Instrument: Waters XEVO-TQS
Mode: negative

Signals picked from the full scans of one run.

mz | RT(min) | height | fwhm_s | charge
340.638 | 9.04 | 1.1e7 | 37 | -
126.893 | 9.04 | 1.1e7 | 35 | -
127.021 | 9.04 | 1.0e7 | 37 | -
311.120 | 9.07 | 1.3e8 | 51 | -
325.591 | 9.07 | 6.8e7 | 49 | -
311.568 | 9.07 | 5.9e7 | 47 | -
297.098 | 9.07 | 5.6e7 | 47 | -
296.906 | 9.07 | 5.4e7 | 47 | -
296.970 | 9.07 | 5.2e7 | 47 | -
296.841 | 9.07 | 4.8e7 | 49 | -
311.632 | 9.07 | 4.6e7 | 45 | -
310.608 | 9.07 | 4.4e7 | 49 | -
297.482 | 9.07 | 3.5e7 | 51 | -
312.465 | 9.07 | 2.3e7 | 47 | -
297.546 | 9.07 | 2.3e7 | 47 | -
247.473 | 9.07 | 1.6e7 | 84 | -
313.233 | 9.07 | 1.3e7 | 51 | -
313.297 | 9.07 | 1.2e7 | 47 | -
396.086 | 9.07 | 1.2e7 | 51 | -
396.342 | 9.07 | 1.2e7 | 53 | -
312.785 | 9.07 | 1.0e7 | 51 | -
699.487 | 9.11 | 2.1e7 | 14 | -
699.423 | 9.11 | 1.9e7 | 16 | -
699.359 | 9.11 | 1.9e7 | 18 | -
699.295 | 9.11 | 1.8e7 | 14 | -
699.231 | 9.11 | 1.8e7 | 14 | -
699.551 | 9.11 | 1.7e7 | 18 | -
699.167 | 9.11 | 1.5e7 | 14 | -
699.615 | 9.11 | 1.4e7 | 16 | -
699.679 | 9.11 | 1.4e7 | 14 | -
699.039 | 9.11 | 1.3e7 | 12 | -
699.103 | 9.11 | 1.2e7 | 14 | -
700.448 | 9.11 | 1.2e7 | 10 | -
312.849 | 9.11 | 1.1e7 | 57 | -
700.512 | 9.11 | 1.1e7 | 12 | -
700.191 | 9.11 | 1.1e7 | 12 | -
700.127 | 9.11 | 1.0e7 | 12 | -
700.384 | 9.11 | 1.0e7 | 10 | -
699.743 | 9.14 | 1.1e7 | 12 | -
698.975 | 9.14 | 1.0e7 | 12 | -
